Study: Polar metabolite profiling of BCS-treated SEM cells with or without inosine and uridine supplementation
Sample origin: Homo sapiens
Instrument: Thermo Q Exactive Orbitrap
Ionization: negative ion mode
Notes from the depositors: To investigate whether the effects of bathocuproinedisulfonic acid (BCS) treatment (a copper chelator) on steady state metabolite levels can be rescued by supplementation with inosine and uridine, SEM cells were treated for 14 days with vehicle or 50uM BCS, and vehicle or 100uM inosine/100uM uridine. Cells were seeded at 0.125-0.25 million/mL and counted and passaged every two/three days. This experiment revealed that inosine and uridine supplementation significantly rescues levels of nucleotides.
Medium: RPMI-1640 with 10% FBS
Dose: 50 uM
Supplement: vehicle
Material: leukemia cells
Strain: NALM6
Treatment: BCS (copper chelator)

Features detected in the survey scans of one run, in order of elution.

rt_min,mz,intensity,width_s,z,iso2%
10.85,326.188,8.9e4,85,-,-
10.85,321.001,8.0e4,11,-,-
10.85,537.054,7.3e4,19,-,-
10.85,197.913,5.9e4,13,-,-
10.87,304.982,6.5e5,33,-,-
10.87,365.035,3.0e5,20,-,-
10.87,425.073,2.4e5,37,-,-
10.87,254.979,1.7e5,24,-,-
10.87,261.966,1.7e5,16,-,-
10.87,396.970,1.4e5,24,-,-
10.87,337.022,1.3e5,18,-,-
10.87,288.976,1.0e5,38,-,-
10.87,494.047,8.8e4,22,-,-
10.89,483.043,8.5e5,13,1,-
10.89,495.043,3.6e5,13,1,-
10.89,285.025,2.7e5,14,-,-
10.89,477.069,1.9e5,19,-,-
10.89,463.017,1.3e5,39,-,-
10.89,280.039,1.0e5,19,-,-
10.89,284.268,8.9e4,79,-,-
10.89,140.982,4.6e4,7,-,-
10.91,100.988,3.4e5,19,-,-
10.91,482.047,2.3e5,12,-,-
10.91,440.998,1.7e5,20,-,-
10.91,353.053,1.5e5,12,-,-
10.91,305.051,1.5e5,27,-,-
10.91,313.020,1.2e5,19,-,-
10.91,417.052,1.1e5,15,-,-
10.91,247.046,9.4e4,19,-,-
10.91,389.985,8.8e4,35,-,-
10.91,475.056,6.9e4,9,-,-
10.91,80.012,5.3e4,15,-,-
10.93,744.087,2.3e5,15,-,-
10.93,492.931,8.6e4,9,-,-
10.93,484.062,8.4e4,8,-,-
10.93,546.987,7.8e4,13,-,-
10.95,427.054,1.4e6,12,1,-
10.95,279.036,1.0e6,15,-,-
10.95,485.060,2.9e5,11,-,-
10.95,439.034,2.7e5,12,-,-
